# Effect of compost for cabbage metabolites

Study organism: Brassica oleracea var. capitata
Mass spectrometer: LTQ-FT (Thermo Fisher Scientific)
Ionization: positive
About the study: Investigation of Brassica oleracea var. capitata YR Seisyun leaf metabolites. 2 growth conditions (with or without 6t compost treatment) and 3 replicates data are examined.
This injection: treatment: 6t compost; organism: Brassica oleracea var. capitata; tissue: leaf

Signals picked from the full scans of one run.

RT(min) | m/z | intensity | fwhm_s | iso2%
50.13 | 496.118 | 7.3e3 | 15 | -
50.16 | 188.019 | 2.4e4 | 25 | -
50.16 | 1123.792 | 7.3e3 | 8 | -
50.22 | 512.416 | 1.6e4 | 10 | -
50.22 | 716.523 | 1.4e4 | 25 | -
50.22 | 117.590 | 1.3e4 | 85 | -
50.22 | 810.437 | 8.6e3 | 31 | -
50.25 | 810.901 | 2.9e4 | 25 | -
50.25 | 986.604 | 2.5e4 | 19 | -
50.25 | 1125.607 | 1.8e4 | 52 | -
50.25 | 708.468 | 1.1e4 | 21 | -
50.25 | 237.187 | 1.0e4 | 54 | -
50.29 | 382.029 | 2.9e4 | 19 | -
50.29 | 556.173 | 9.5e3 | 28 | -
50.32 | 780.515 | 2.5e4 | 78 | -
50.32 | 781.541 | 9.9e3 | 15 | -
50.32 | 1102.770 | 7.4e3 | 46 | -
50.35 | 381.035 | 4.6e4 | 61 | -
50.35 | 987.609 | 1.2e4 | 17 | -
50.35 | 727.329 | 1.2e4 | 101 | -
50.35 | 189.018 | 1.1e4 | 13 | -
50.35 | 1118.792 | 7.2e3 | 19 | -
50.38 | 1101.633 | 1.3e4 | 97 | -
50.38 | 733.504 | 1.1e4 | 26 | -
50.38 | 1140.579 | 1.0e4 | 61 | -
50.38 | 780.589 | 8.9e3 | 32 | -
50.41 | 780.574 | 1.2e4 | 55 | -
50.44 | 1100.714 | 3.8e4 | 186 | -
50.44 | 732.593 | 3.8e4 | 24 | -
50.44 | 382.029 | 3.3e4 | 9 | -
50.44 | 468.390 | 2.3e4 | 11 | -
50.44 | 366.276 | 2.0e4 | 26 | -
50.44 | 537.149 | 1.0e4 | 21 | -
50.47 | 366.282 | 3.8e4 | 15 | -
50.47 | 188.020 | 3.7e4 | 8 | -
50.47 | 754.545 | 2.8e4 | 28 | -
50.47 | 376.021 | 2.6e4 | 11 | -
50.47 | 189.018 | 2.0e4 | 69 | -
50.47 | 1176.194 | 1.9e4 | 28 | -
50.47 | 1123.793 | 1.1e4 | 28 | -
